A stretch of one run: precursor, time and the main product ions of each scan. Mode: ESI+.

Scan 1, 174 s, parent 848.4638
222.1314 11.4, 223.1380 1.9
335.2229 17.0, 336.2296 5.5
470.1659 1.5, 545.3542 1.5
579.2621 4.3, 694.3268 13.3
695.3265 8.6, 696.3293 1.8
762.4110 2.5, 790.4777 2.7
846.5056 1.7, 848.4640 100.0

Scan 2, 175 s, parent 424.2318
88.0447 6.0, 119.0576 6.0
120.0753 17.6, 207.0846 5.7
320.2499 13.0, 356.2266 100.0
357.2301 26.4, 358.2246 25.2
370.2431 35.2, 371.2455 7.4
372.2403 9.2, 388.2540 7.1
392.2031 9.1, 394.2018 7.4

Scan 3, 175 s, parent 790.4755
383.2252 1.7, 401.2348 1.6
500.3202 3.1, 544.3135 10.7
545.3210 4.5, 546.3241 2.2
562.3262 3.5, 563.3340 1.8
611.2415 1.5, 659.3752 1.9
677.3846 4.0, 678.3856 2.6
746.4460 2.4, 790.4765 100.0

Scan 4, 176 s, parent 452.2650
70.0303 6.7, 102.0626 69.6
120.0753 31.1, 384.2607 19.9
385.2533 10.0, 386.2523 8.0
396.1889 5.4, 398.2735 8.0
412.2368 7.4, 413.2395 5.8
416.2862 100.0, 417.2878 30.6
418.2854 26.0, 452.2694 6.4

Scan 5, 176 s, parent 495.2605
97.0355 36.2, 127.0066 24.3
129.0224 12.3, 155.0045 22.3
211.1152 18.9, 212.0678 100.0
213.0710 12.8, 268.0973 78.9
269.1025 14.5, 280.1350 16.5
382.1706 16.5, 467.2640 72.2
468.2685 22.9, 495.2595 20.1

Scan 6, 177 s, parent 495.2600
97.0352 33.7, 127.0067 25.1
129.0225 14.0, 155.0045 21.5
211.1151 18.5, 212.0676 100.0
268.0977 72.7, 269.1012 13.9
280.1348 15.3, 336.1641 13.6
382.1720 17.0, 467.2642 65.9
468.2665 18.4, 495.2600 18.0

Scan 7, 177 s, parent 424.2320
120.0753 17.5, 320.2492 18.0
334.2649 6.8, 356.2266 100.0
357.2298 19.3, 358.2234 27.1
359.2260 4.9, 370.2422 30.6
371.2450 9.2, 372.2383 6.0
388.2537 5.1, 392.2036 10.4
394.2008 6.7, 406.2205 4.8

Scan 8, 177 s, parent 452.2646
88.0470 5.8, 102.0621 64.7
120.0753 31.8, 375.2645 5.9
384.2603 38.6, 385.2588 8.9
386.2576 8.6, 398.2735 7.1
412.2353 12.2, 416.2868 100.0
417.2892 24.2, 418.2832 18.5
419.2907 7.4, 452.2662 7.8

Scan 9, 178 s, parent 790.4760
401.2353 2.5, 500.3170 3.1
517.2363 2.8, 518.2420 1.4
544.3118 11.1, 545.3165 5.2
546.3248 3.4, 562.3252 3.8
659.3774 2.3, 677.3915 6.4
678.3937 2.0, 746.4537 2.9
747.4508 1.7, 790.4762 100.0

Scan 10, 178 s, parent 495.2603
97.0352 36.2, 127.0067 24.5
129.0224 11.8, 155.0047 22.2
211.1150 18.7, 212.0677 100.0
213.0710 12.4, 268.0979 76.8
269.1002 12.2, 280.1349 14.4
382.1716 15.9, 467.2643 63.5
468.2672 18.7, 495.2596 15.8

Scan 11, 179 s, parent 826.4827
116.0435 17.2, 128.0810 15.8
156.0790 58.9, 213.1428 27.2
256.1765 41.8, 359.1336 25.2
383.2829 100.0, 384.2866 24.1
444.1898 61.6, 445.1936 15.6
468.3385 12.1, 571.2936 35.4
572.2969 16.2, 826.4827 20.7

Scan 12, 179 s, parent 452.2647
71.0167 4.8, 88.0439 9.4
102.0629 66.7, 120.0746 28.1
375.2602 5.5, 384.2599 14.9
385.2406 8.6, 386.2555 13.9
398.2733 4.5, 400.2744 4.5
412.2336 9.3, 416.2862 100.0
417.2888 22.9, 418.2864 30.4

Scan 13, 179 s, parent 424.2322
114.1007 7.5, 120.0743 10.0
165.0697 5.0, 320.2478 14.5
321.2526 5.0, 356.2261 100.0
357.2310 20.1, 358.2224 21.1
359.2274 5.0, 370.2428 28.7
371.2483 7.7, 372.2405 8.9
392.2057 9.9, 394.1983 6.3

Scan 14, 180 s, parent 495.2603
97.0352 37.1, 127.0067 26.8
129.0224 12.2, 155.0046 22.3
211.1151 17.0, 212.0677 100.0
213.0705 11.5, 268.0977 72.9
280.1352 13.1, 336.1646 11.7
382.1720 15.1, 467.2641 60.0
468.2670 17.7, 495.2602 15.6

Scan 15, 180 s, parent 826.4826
116.0433 18.0, 128.0815 14.7
156.0794 54.3, 213.1427 24.9
243.1553 10.0, 256.1761 37.6
359.1343 25.3, 383.2830 100.0
384.2867 23.4, 444.1904 64.1
445.1926 17.1, 571.2944 36.4
572.2960 13.2, 826.4834 16.1

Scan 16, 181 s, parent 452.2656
70.0317 7.6, 102.0628 75.7
120.0755 34.0, 384.2595 26.0
385.2508 9.2, 386.2582 11.5
392.2466 21.2, 398.2763 9.5
412.2293 10.4, 416.2856 100.0
417.2905 30.7, 418.2858 35.0
419.2857 7.6, 452.2691 60.1

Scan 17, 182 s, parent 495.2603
97.0353 42.1, 127.0067 27.2
129.0223 13.1, 155.0047 23.8
211.1152 17.2, 212.0676 100.0
213.0701 11.7, 268.0976 74.7
280.1354 14.6, 336.1650 11.8
382.1711 13.6, 467.2637 62.2
468.2663 19.7, 495.2597 15.5

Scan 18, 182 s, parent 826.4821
116.0433 16.9, 128.0811 18.5
156.0795 53.7, 213.1426 26.7
256.1765 39.7, 359.1328 24.5
383.2827 100.0, 384.2864 28.6
444.1901 63.7, 445.1927 16.7
468.3375 12.6, 571.2938 36.0
572.2958 15.9, 826.4823 19.1

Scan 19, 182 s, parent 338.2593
69.0353 8.0, 83.0541 15.5
95.0561 6.7, 97.0718 7.3
98.0307 67.1, 99.0340 6.2
109.0737 8.3, 111.0891 13.7
116.0433 100.0, 123.0904 7.8
135.0921 7.2, 149.1084 15.5
256.2502 5.8, 338.2592 66.6

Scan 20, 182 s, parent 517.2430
276.1801 4.4, 308.0927 2.2
336.0891 4.6, 388.2388 100.0
389.2415 25.2, 390.2444 3.0
431.1675 7.6, 515.3425 42.2
517.2428 85.9

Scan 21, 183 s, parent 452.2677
88.0448 5.5, 102.0624 37.5
120.0746 26.3, 223.0660 5.3
370.2647 11.8, 384.2581 16.6
385.2409 4.6, 392.2487 24.9
393.2513 6.3, 398.2785 4.4
416.2847 57.6, 417.2896 16.4
418.2837 17.4, 452.2707 100.0

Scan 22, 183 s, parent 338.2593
69.0360 11.9, 70.0322 5.4
83.0541 19.7, 97.0714 6.0
98.0305 80.1, 109.0727 6.7
111.0889 17.3, 116.0436 100.0
117.0470 5.5, 121.0747 5.8
123.0906 6.5, 135.0922 7.6
149.1092 14.5, 338.2590 65.7

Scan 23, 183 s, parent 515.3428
276.1807 4.5, 388.2387 100.0
389.2416 24.6, 390.2454 3.0
431.1677 2.4, 515.3427 42.2

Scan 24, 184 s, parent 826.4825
116.0438 15.1, 128.0812 20.0
156.0790 62.6, 213.1420 28.7
243.1553 12.5, 256.1759 43.3
359.1334 30.0, 383.2825 100.0
384.2860 25.5, 444.1902 69.0
445.1932 16.2, 468.3393 12.2
571.2935 36.7, 826.4788 16.2

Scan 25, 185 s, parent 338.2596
69.0360 14.2, 83.0542 19.5
95.0552 5.9, 97.0717 9.4
98.0306 98.0, 107.0574 6.8
109.0733 6.6, 111.0894 21.4
116.0434 100.0, 121.0752 5.9
123.0904 8.4, 135.0922 6.1
149.1097 12.7, 338.2591 62.5

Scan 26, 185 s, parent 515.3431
276.1804 4.5, 388.2386 100.0
389.2422 24.1, 390.2447 3.2
515.3425 41.2

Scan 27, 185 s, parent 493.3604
97.0353 8.0, 100.0829 8.0
113.0322 100.0, 114.0357 7.8
212.0676 22.0, 236.1853 11.5
254.1969 28.6, 268.0976 17.5
316.2163 13.5, 334.2281 13.8
363.2925 6.2, 381.3031 32.2
382.3063 8.4, 467.2643 15.3

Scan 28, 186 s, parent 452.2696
70.0326 4.5, 102.0627 36.2
120.0758 22.4, 223.0659 7.6
370.2650 11.6, 371.2708 5.5
384.2588 10.1, 385.2451 6.1
386.2570 5.1, 392.2499 28.0
416.2857 57.1, 417.2903 15.3
418.2849 19.7, 452.2724 100.0

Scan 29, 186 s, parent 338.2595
69.0360 13.2, 83.0538 18.9
95.0556 4.8, 97.0719 5.6
98.0305 82.8, 99.0337 4.5
107.0576 4.7, 109.0728 5.9
111.0891 16.6, 116.0436 100.0
117.0459 5.5, 123.0904 5.9
149.1092 12.3, 338.2593 51.8

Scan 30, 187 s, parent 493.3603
100.0831 7.6, 113.0322 100.0
114.0355 7.5, 236.1852 13.0
254.1967 29.6, 255.2008 5.6
316.2164 14.1, 322.2631 4.2
334.2277 12.7, 335.2956 5.1
350.2589 5.0, 363.2921 5.7
381.3031 30.3, 382.3064 8.3

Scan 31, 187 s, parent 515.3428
276.1813 4.4, 388.2387 100.0
389.2421 24.8, 390.2445 3.5
515.3429 39.2

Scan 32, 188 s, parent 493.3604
100.0830 7.3, 113.0322 100.0
114.0356 7.2, 236.1853 11.7
254.1969 27.3, 255.1998 4.8
316.2164 12.4, 322.2633 4.0
334.2273 11.4, 335.2952 4.2
350.2605 4.6, 363.2923 5.0
381.3036 27.0, 382.3064 7.0

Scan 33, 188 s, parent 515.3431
276.1808 4.4, 388.2389 100.0
389.2420 24.0, 390.2452 3.4
515.3429 39.6

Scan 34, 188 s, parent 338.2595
69.0360 10.2, 70.0312 4.8
83.0537 21.0, 95.0555 6.4
97.0712 7.3, 98.0308 83.0
107.0572 5.9, 109.0735 5.3
111.0891 18.4, 116.0435 100.0
123.0901 8.7, 135.0919 7.9
149.1084 14.3, 338.2586 54.2

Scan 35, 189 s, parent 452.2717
102.0622 2.4, 120.0749 1.1
121.0744 1.0, 141.0540 2.9
194.0990 1.0, 209.1720 1.0
223.0645 6.7, 370.2651 10.9
371.2682 3.0, 392.2484 22.3
393.2513 6.3, 416.2859 3.7
418.2836 1.3, 452.2720 100.0

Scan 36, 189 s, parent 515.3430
276.1805 4.9, 388.2389 100.0
389.2420 26.2, 390.2445 3.3
515.3425 37.5

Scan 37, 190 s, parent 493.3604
100.0829 6.9, 113.0323 100.0
114.0356 7.5, 236.1850 13.6
254.1971 28.6, 255.1999 5.2
316.2162 13.7, 322.2637 3.5
334.2281 13.1, 335.2961 5.0
350.2600 5.2, 363.2917 6.1
381.3034 32.1, 382.3058 8.9

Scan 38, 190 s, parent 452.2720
102.0631 3.7, 120.0750 2.0
141.0540 2.4, 194.0977 1.6
223.0652 8.3, 370.2654 12.2
371.2679 2.8, 392.2482 25.6
393.2520 8.1, 394.2549 1.0
416.2845 3.9, 417.2882 0.9
418.2911 1.1, 452.2719 100.0

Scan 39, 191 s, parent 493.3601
100.0829 6.6, 113.0321 100.0
114.0356 7.0, 236.1850 11.6
254.1970 26.5, 255.2005 4.3
316.2167 12.1, 322.2637 3.9
334.2274 11.4, 335.2954 4.2
350.2589 5.2, 363.2919 4.8
381.3034 25.8, 382.3072 7.1

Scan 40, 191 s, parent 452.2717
102.0629 4.7, 120.0754 3.0
141.0531 2.2, 223.0644 8.0
370.2668 10.2, 371.2696 4.3
384.2612 1.8, 392.2485 25.0
393.2537 6.6, 394.2527 1.5
416.2851 8.5, 417.2911 1.5
418.2846 2.6, 452.2714 100.0

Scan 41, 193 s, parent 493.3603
100.0829 8.0, 113.0322 100.0
114.0352 8.2, 236.1854 11.5
254.1972 25.0, 255.1998 4.4
316.2159 11.2, 322.2629 3.9
334.2273 9.7, 335.2960 3.3
350.2593 4.7, 363.2932 3.6
381.3031 24.6, 382.3065 6.8

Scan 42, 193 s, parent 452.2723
102.0622 1.9, 120.0753 1.6
141.0562 2.4, 194.0988 1.0
223.0634 7.0, 224.0674 0.8
370.2658 11.7, 371.2693 4.1
392.2484 27.0, 393.2529 7.9
394.2512 0.8, 416.2856 2.1
418.2812 1.0, 452.2713 100.0

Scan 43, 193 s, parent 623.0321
289.9312 5.9, 331.9439 10.9
351.9510 7.0, 393.9641 17.6
413.9706 11.4, 415.9658 11.6
455.9825 15.8, 457.9769 5.2
475.9890 18.5, 477.9846 30.7
540.0037 87.5, 541.0049 9.3
558.0141 27.3, 623.0311 100.0

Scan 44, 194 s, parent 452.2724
93.0404 1.1, 102.0630 1.0
119.0619 1.3, 128.0453 1.5
141.0538 2.9, 194.0974 1.8
223.0641 7.6, 370.2661 10.0
371.2705 2.7, 392.2489 23.1
393.2532 5.5, 394.2538 1.3
416.2813 1.6, 452.2713 100.0

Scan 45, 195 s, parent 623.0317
289.9308 5.8, 331.9437 9.0
351.9504 7.5, 393.9630 19.3
413.9692 11.0, 415.9664 11.6
455.9826 16.8, 457.9787 4.9
475.9907 17.8, 477.9855 33.7
540.0038 85.5, 541.0072 9.1
558.0152 26.9, 623.0319 100.0

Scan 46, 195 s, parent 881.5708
388.2361 4.9, 392.2510 3.7
452.2726 100.0, 453.2771 33.2
454.2721 4.2, 515.3408 19.7
516.3472 9.0, 820.5068 3.6
821.4796 2.7, 848.4578 2.2
878.4580 3.2

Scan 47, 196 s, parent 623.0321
289.9307 6.4, 331.9442 9.3
351.9522 7.0, 393.9636 20.5
413.9705 14.1, 415.9666 12.1
455.9828 14.9, 457.9784 6.4
475.9906 19.3, 477.9851 35.9
540.0041 90.4, 541.0061 9.0
558.0153 30.4, 623.0314 100.0

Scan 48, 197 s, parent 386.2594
93.0409 1.3, 105.0402 1.9
136.0366 2.3, 206.0996 1.2
384.2477 1.8, 386.2587 100.0

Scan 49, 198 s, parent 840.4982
116.0434 14.3, 128.0815 13.2
156.0794 44.4, 213.1422 24.2
243.1550 16.2, 270.1927 32.1
359.1340 27.1, 397.2993 100.0
398.3025 24.3, 444.1904 66.1
445.1934 19.7, 571.2937 38.7
572.2983 14.6, 840.4982 22.5

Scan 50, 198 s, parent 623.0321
289.9302 4.8, 331.9442 7.9
351.9510 5.4, 393.9636 17.1
413.9706 10.1, 415.9660 10.6
455.9833 15.0, 457.9775 5.4
475.9895 16.0, 477.9854 30.1
540.0040 81.4, 541.0061 9.0
558.0151 25.3, 623.0314 100.0

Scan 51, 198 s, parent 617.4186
109.0733 33.7, 262.1274 28.1
331.9442 11.6, 376.2026 69.6
377.2047 15.3, 393.9637 21.0
413.9719 14.9, 415.9677 13.9
455.9818 20.3, 475.9908 23.7
477.9852 36.6, 489.2890 26.7
540.0044 100.0, 558.0160 33.2

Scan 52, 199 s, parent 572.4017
154.1005 2.4, 239.1958 2.0
328.2121 1.3, 346.2256 35.7
347.2298 6.4, 348.2329 1.0
441.3034 49.5, 442.3077 13.9
443.3078 1.8, 459.3139 25.3
460.3181 7.8, 461.3189 1.9
472.3468 2.1, 572.4016 100.0

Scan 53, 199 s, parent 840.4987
116.0435 16.9, 128.0814 12.9
156.0793 46.8, 213.1422 25.7
243.1549 15.9, 270.1931 35.2
359.1340 29.6, 397.2993 100.0
398.3031 26.8, 444.1903 67.8
445.1933 19.5, 571.2936 40.1
572.2966 14.3, 840.4981 25.4

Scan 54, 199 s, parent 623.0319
289.9321 4.4, 331.9440 8.0
351.9517 6.3, 393.9631 16.2
413.9704 11.0, 415.9667 9.9
455.9836 15.7, 457.9787 5.8
475.9891 15.6, 477.9851 30.7
540.0038 79.6, 541.0060 9.4
558.0154 25.7, 623.0316 100.0

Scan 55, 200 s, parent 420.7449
100.0830 100.0, 101.0867 8.4
116.0433 38.2, 121.0384 21.7
126.9955 10.2, 137.1085 17.8
150.0684 9.0, 182.0435 39.8
201.1043 13.9, 243.1558 20.4
270.1930 24.5, 331.1378 32.9
359.1336 26.9, 397.3007 24.6

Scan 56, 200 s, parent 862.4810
412.1605 1.3, 444.1888 0.9
483.3130 0.6, 484.1850 0.6
593.2756 6.1, 594.2796 2.3
595.2824 0.5, 708.3408 6.9
709.3482 2.8, 710.3488 0.8
862.4802 100.0

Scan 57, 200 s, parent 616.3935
109.0731 9.6, 135.0555 2.5
147.0572 3.6, 210.1295 3.2
262.1275 27.3, 263.1313 6.0
376.2018 61.8, 377.2066 12.2
475.9900 2.2, 477.9851 2.5
489.2896 26.6, 490.2930 7.4
540.0028 6.3, 616.3932 100.0

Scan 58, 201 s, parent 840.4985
116.0435 19.1, 128.0814 14.1
156.0792 48.0, 213.1423 24.6
243.1549 16.8, 270.1931 35.1
359.1337 30.2, 397.2992 100.0
398.3021 26.0, 444.1900 71.9
445.1929 19.5, 571.2935 38.5
572.2967 14.2, 840.4976 22.4

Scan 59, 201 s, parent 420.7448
100.0827 100.0, 116.0434 25.4
121.0382 21.2, 126.9964 8.6
137.1076 16.4, 150.0678 8.2
154.0454 7.8, 182.0431 36.7
201.1048 14.1, 243.1538 13.9
270.1927 20.1, 331.1386 33.8
359.1337 19.2, 397.2978 24.7

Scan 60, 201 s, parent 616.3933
109.0734 8.5, 147.0566 3.0
157.0791 2.1, 159.0575 2.3
210.1300 2.6, 232.1158 2.4
262.1278 27.7, 263.1305 3.9
376.2019 65.1, 377.2052 14.0
489.2902 22.8, 490.2934 8.0
540.0043 4.5, 616.3926 100.0

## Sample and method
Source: Moorena bouillonii
Mass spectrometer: impact HD
Shrimp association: shrimp
Material: cyanobacterial biomass
Setting: American Samoa
Latitude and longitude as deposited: 14.28 S, 170.72 W
Extract: dichloromethane-methanol (2:1)
Data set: Moorena bouillonii extracts
MassIVE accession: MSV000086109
